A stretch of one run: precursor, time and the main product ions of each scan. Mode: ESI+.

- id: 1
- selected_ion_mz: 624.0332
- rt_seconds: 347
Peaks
[622.029,100]
[540.005,13]
[477.988,5]
[558.015,5]
[475.993,3]
[393.970,3]
[455.987,3]
[413.976,3]
[624.033,3]

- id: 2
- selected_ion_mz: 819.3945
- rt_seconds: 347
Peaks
[120.081,100]
[136.075,74]
[129.102,72]
[318.166,38]
[187.108,38]
[209.098,37]
[195.075,34]
[217.082,34]
[130.052,31]
[266.115,31]
[213.087,30]
[374.172,30]
[171.111,29]
[196.142,28]
[102.053,28]
[399.226,27]
[238.120,27]
[258.105,27]
[185.124,27]
[226.117,27]
[235.109,26]
[558.237,26]

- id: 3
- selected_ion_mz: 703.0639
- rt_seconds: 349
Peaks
[129.101,100]
[201.122,98]
[173.129,89]
[644.006,67]
[120.080,65]
[136.075,47]
[272.163,44]
[240.136,37]
[110.069,34]
[185.125,33]
[227.106,30]
[343.197,29]
[159.090,29]
[265.111,29]
[629.850,27]
[202.126,26]
[103.053,24]
[245.183,22]
[201.085,22]
[186.120,21]
[373.138,21]
[257.154,21]

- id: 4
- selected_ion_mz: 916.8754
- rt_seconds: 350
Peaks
[159.090,100]
[120.081,70]
[244.107,68]
[136.076,64]
[129.102,43]
[226.116,35]
[235.110,34]
[130.064,33]
[241.082,32]
[110.070,31]
[429.213,30]
[227.176,27]
[141.102,27]
[137.078,25]
[155.082,25]
[259.093,24]
[240.135,23]
[430.145,23]
[126.054,22]
[213.089,22]
[212.102,22]
[372.175,21]

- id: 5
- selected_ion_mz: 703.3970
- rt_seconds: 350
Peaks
[201.123,100]
[129.103,92]
[173.129,56]
[136.075,40]
[358.186,35]
[226.155,32]
[120.080,31]
[644.011,31]
[233.164,30]
[110.071,30]
[272.154,29]
[213.087,28]
[283.144,28]
[344.200,27]
[259.094,26]
[171.146,25]
[159.091,24]
[186.123,24]
[214.116,24]
[328.154,24]
[181.096,24]
[216.091,23]

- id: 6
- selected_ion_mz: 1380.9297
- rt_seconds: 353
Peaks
[260.161,100]
[147.077,90]
[658.384,30]
[130.050,27]
[389.200,27]
[229.130,25]
[243.136,22]
[129.100,21]
[652.289,21]
[201.122,21]
[918.473,20]
[467.261,20]
[502.284,19]
[342.133,18]
[1045.085,18]
[1052.485,18]
[1154.131,17]
[1042.987,17]
[441.228,17]
[199.108,16]
[371.191,16]
[1144.624,16]

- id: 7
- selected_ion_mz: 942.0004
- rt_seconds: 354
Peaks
[120.080,100]
[129.102,79]
[261.143,44]
[201.122,29]
[181.097,28]
[148.060,27]
[214.117,25]
[110.072,22]
[493.279,21]
[707.338,21]
[280.164,20]
[171.111,20]
[169.096,19]
[658.354,19]
[410.169,18]
[295.141,18]
[159.092,17]
[199.107,17]
[244.125,17]
[298.172,16]
[186.086,16]
[239.115,15]

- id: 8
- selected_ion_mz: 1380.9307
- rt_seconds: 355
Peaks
[260.162,100]
[147.076,60]
[272.158,37]
[389.203,32]
[342.130,31]
[658.388,28]
[129.102,27]
[1051.979,26]
[414.192,25]
[126.052,24]
[212.101,24]
[502.287,23]
[243.137,22]
[181.099,22]
[245.070,22]
[295.141,21]
[340.161,20]
[199.106,20]
[427.269,19]
[1052.476,19]
[1116.509,19]
[1380.921,19]

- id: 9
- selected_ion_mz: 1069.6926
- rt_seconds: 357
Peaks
[542.234,100]
[159.094,82]
[129.102,58]
[298.141,42]
[329.160,40]
[120.081,39]
[471.196,39]
[136.077,39]
[230.078,36]
[200.142,34]
[343.161,34]
[186.089,32]
[357.154,32]
[110.071,30]
[216.112,27]
[244.106,27]
[705.296,26]
[472.205,26]
[710.347,26]
[358.156,25]
[171.115,24]
[283.173,23]

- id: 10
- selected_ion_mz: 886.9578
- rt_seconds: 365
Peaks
[120.080,100]
[129.101,91]
[136.076,61]
[110.070,55]
[201.121,38]
[159.093,35]
[244.125,35]
[227.172,34]
[121.083,34]
[227.101,33]
[216.104,32]
[198.132,32]
[340.163,32]
[415.233,32]
[397.245,30]
[185.159,30]
[212.101,30]
[716.381,28]
[215.132,27]
[138.057,26]
[185.091,26]
[235.106,26]

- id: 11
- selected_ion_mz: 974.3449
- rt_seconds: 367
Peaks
[129.102,100]
[120.080,73]
[136.074,64]
[204.085,59]
[216.098,59]
[213.086,53]
[227.100,48]
[340.160,46]
[215.137,42]
[342.125,42]
[185.127,41]
[243.132,41]
[371.158,40]
[283.139,40]
[126.056,38]
[181.095,35]
[504.282,34]
[157.130,33]
[159.091,33]
[212.100,33]
[599.305,33]
[773.347,32]

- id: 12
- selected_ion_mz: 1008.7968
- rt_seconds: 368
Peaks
[342.128,100]
[260.160,73]
[147.076,71]
[129.102,54]
[212.104,50]
[340.159,47]
[314.171,45]
[243.135,45]
[136.076,44]
[261.164,42]
[343.130,32]
[130.051,32]
[229.125,31]
[799.318,29]
[120.080,29]
[455.209,25]
[199.107,24]
[543.246,23]
[453.163,22]
[301.113,22]
[201.086,22]
[789.433,22]

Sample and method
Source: Homo sapiens
Instrument: maXis
Study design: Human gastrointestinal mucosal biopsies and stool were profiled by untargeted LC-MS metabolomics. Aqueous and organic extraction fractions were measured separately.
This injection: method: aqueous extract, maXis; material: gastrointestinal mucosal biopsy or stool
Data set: Human dataset
Repository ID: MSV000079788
